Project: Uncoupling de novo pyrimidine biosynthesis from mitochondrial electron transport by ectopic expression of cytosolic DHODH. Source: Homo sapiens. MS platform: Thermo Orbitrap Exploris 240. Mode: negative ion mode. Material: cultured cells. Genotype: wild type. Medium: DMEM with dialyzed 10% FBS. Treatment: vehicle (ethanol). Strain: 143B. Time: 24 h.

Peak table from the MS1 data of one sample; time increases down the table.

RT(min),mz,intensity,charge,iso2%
11.53,492.861,3.2e5,-,-
11.53,184.961,2.4e5,-,-
11.53,281.161,2.0e5,-,-
11.55,116.929,2.1e6,-,-
11.55,194.906,9.9e5,-,-
11.55,89.043,2.0e5,-,-
11.55,90.971,1.8e5,-,-
11.56,61.000,5.7e5,-,-
11.56,197.895,1.9e5,-,-
11.58,60.987,5.0e5,-,-
11.58,134.895,3.0e5,-,-
11.58,128.997,2.3e5,-,-
11.58,275.882,2.2e5,-,-
11.60,117.929,3.2e5,-,-
11.61,248.887,2.1e5,-,-
11.61,161.046,2.1e5,-,-
11.61,668.826,1.7e5,-,-
11.61,213.186,1.6e5,-,-
11.63,86.975,3.2e5,-,-
11.63,199.134,2.9e5,-,-
11.63,227.993,1.2e5,-,-
11.64,505.979,2.1e5,-,-
11.67,171.066,1.7e5,-,-
11.69,96.009,1.5e5,-,-
11.69,134.047,1.3e5,-,-
11.70,272.924,1.9e5,-,-
11.70,71.014,1.7e5,-,-
11.72,112.937,2.1e6,-,-
11.72,60.009,5.7e5,-,-
11.72,196.976,4.9e5,-,-
11.74,143.108,2.1e5,-,-
11.77,112.986,2.0e6,-,-
11.77,114.933,4.3e5,-,-
11.77,249.885,2.2e5,-,-
11.77,87.045,1.7e5,-,-
11.80,78.959,1.3e6,-,-
11.80,179.883,7.6e5,-,-
11.80,63.809,1.8e5,-,-
11.81,143.071,3.6e5,-,-
11.81,255.224,2.5e5,-,-
11.81,131.035,1.8e5,-,-
11.83,100.986,2.3e5,-,-
11.84,288.901,4.0e5,-,-
11.84,82.030,2.5e5,-,-
11.84,131.071,1.8e5,-,-
11.86,275.882,2.1e5,-,-
11.86,281.161,2.0e5,-,-
11.86,213.186,1.9e5,-,-
11.88,448.897,2.5e5,-,-
11.89,213.150,2.7e5,-,-
11.91,60.986,6.1e5,-,-
11.91,416.866,2.5e5,-,-
11.91,99.009,1.7e5,-,-
11.92,272.934,4.6e5,-,-
11.92,344.319,3.4e5,-,-
11.92,96.960,3.2e5,-,-
11.92,166.994,1.5e5,-,-
11.94,226.864,5.2e5,-,-
11.94,60.999,4.6e5,-,-
11.94,61.004,1.7e5,-,-
11.94,60.969,1.5e5,-,-
11.94,592.831,1.5e5,-,-
11.95,60.009,7.5e5,-,-
11.95,255.224,3.1e5,-,-
11.95,407.838,2.1e5,-,-
11.95,134.047,1.4e5,-,-
11.97,60.991,1.1e6,-,-
11.97,80.965,5.1e5,-,-
11.97,86.975,4.8e5,-,-
11.97,87.045,2.7e5,-,-
11.97,84.009,2.6e5,-,-
11.99,101.061,1.8e6,-,-
11.99,194.906,1.1e6,-,-
11.99,115.077,2.0e5,-,-
11.99,258.913,1.3e5,-,-
12.00,61.004,2.4e5,-,-
12.00,492.861,2.1e5,-,-
12.03,239.140,3.3e5,-,-
12.03,374.878,2.7e5,-,-
12.03,272.887,1.3e5,-,-
12.05,112.986,2.3e6,-,-
12.06,61.000,6.1e5,-,-
12.06,271.228,2.9e5,-,-
12.06,248.887,2.2e5,-,-
12.08,60.981,2.7e5,-,-
12.08,85.030,2.2e5,-,-
12.08,187.098,1.5e5,-,-
12.10,270.216,2.5e5,-,-
12.13,60.999,5.9e5,-,-
12.13,60.986,5.1e5,-,-
12.16,90.971,1.9e5,-,-
12.17,176.961,3.9e5,-,-
12.17,84.009,3.0e5,-,-
12.17,372.890,1.9e5,-,-
12.17,168.989,1.3e5,-,-
12.19,185.155,1.8e5,-,-
12.20,213.186,2.9e5,-,-
12.20,299.026,1.2e5,-,-
12.22,234.923,4.1e5,-,-
12.24,82.030,2.0e5,-,-
12.25,111.009,1.7e5,-,-
12.27,191.020,1.4e6,-,-
12.27,213.150,3.0e5,-,-
12.27,385.945,1.7e5,-,-
12.28,175.960,2.6e5,-,-
12.28,352.924,2.0e5,-,-
12.28,392.876,2.0e5,-,-
12.28,406.840,1.9e5,-,-
12.28,272.888,1.7e5,-,-
12.30,156.946,1.5e6,-,-
12.30,746.812,2.7e5,-,-
12.30,85.030,2.2e5,-,-
12.34,285.271,3.2e5,-,-
12.34,592.830,2.0e5,-,-
12.38,163.062,2.7e5,-,-
12.38,283.192,2.0e5,-,-
12.41,115.077,1.6e5,-,-
12.44,226.865,4.5e5,-,-
12.48,128.997,3.0e5,-,-
12.50,185.155,1.7e5,-,-
12.50,113.024,1.4e5,-,-
12.52,227.993,3.5e5,-,-
12.52,100.986,1.8e5,-,-
12.52,154.062,1.8e5,-,-
12.53,143.108,2.0e5,-,-
12.55,351.923,2.2e5,-,-
12.55,416.866,1.9e5,-,-
12.56,187.098,1.9e5,-,-
12.58,239.140,2.5e5,-,-
12.59,352.924,3.0e5,-,-
12.59,71.014,1.7e5,-,-
12.61,392.876,2.5e5,-,-
12.63,60.999,4.6e5,-,-
12.63,293.176,1.8e5,-,-
12.64,60.009,7.8e5,-,-
12.64,281.161,2.0e5,-,-
12.64,90.971,1.8e5,-,-
12.66,74.025,3.3e5,-,-
12.66,96.960,2.6e5,-,-
12.66,271.228,2.2e5,-,-
12.66,408.835,1.7e5,-,-
12.66,166.994,1.5e5,-,-
12.67,285.271,2.1e5,-,-
12.70,187.098,1.4e5,-,-
12.72,116.929,1.2e6,-,-
12.75,94.991,1.4e5,-,-
12.75,86.025,1.1e5,-,-
12.77,74.025,2.7e5,-,-
12.77,185.082,1.9e5,-,-
12.78,185.155,2.0e5,-,-
12.80,156.946,1.9e6,-,-
12.81,592.831,1.9e5,-,-
12.83,82.030,2.4e5,-,-
12.84,372.890,2.7e5,-,-
12.84,255.224,2.7e5,-,-
12.86,668.826,1.3e5,-,-
12.86,105.056,1.2e5,-,-
12.86,408.835,1.1e5,-,-
12.87,102.056,1.7e5,-,-
12.89,285.271,3.0e5,-,-
12.89,416.866,1.8e5,-,-
12.89,63.809,1.4e5,-,-
12.94,60.995,6.6e5,-,-
12.94,374.878,3.8e5,-,-
12.94,185.082,1.8e5,-,-
12.95,60.987,5.7e5,-,-
12.95,184.961,2.6e5,-,-
12.97,406.840,2.9e5,-,-
13.00,269.249,3.5e5,-,-
13.00,87.045,2.0e5,-,-
13.00,394.871,1.5e5,-,-
13.00,94.991,1.1e5,-,-
13.02,213.186,2.5e5,-,-
13.02,270.216,1.7e5,-,-
13.03,60.987,4.9e5,-,-
13.03,250.882,1.6e5,-,-
13.03,550.843,1.5e5,-,-
13.03,583.802,1.2e5,-,-
13.05,271.228,2.6e5,-,-
13.05,548.854,2.1e5,-,-
13.05,199.000,1.5e5,-,-
13.05,407.838,1.5e5,-,-
13.05,118.993,1.4e5,-,-
13.06,96.960,3.2e5,-,-
13.06,572.825,1.6e5,-,-
13.09,61.000,6.0e5,-,-
13.09,185.082,2.7e5,-,-
13.11,448.897,2.9e5,-,-
13.11,213.150,2.8e5,-,-
13.13,226.862,5.4e5,-,-
13.14,248.887,3.2e5,-,-
13.14,175.960,3.1e5,-,-
13.17,526.885,1.9e6,-,-
13.17,194.906,2.7e5,-,-
13.17,84.009,2.3e5,-,-
13.17,116.035,1.5e5,-,-
13.19,410.849,1.4e5,-,-
13.20,239.140,1.8e5,-,-
13.20,63.809,1.7e5,-,-
13.20,256.918,1.4e5,-,-
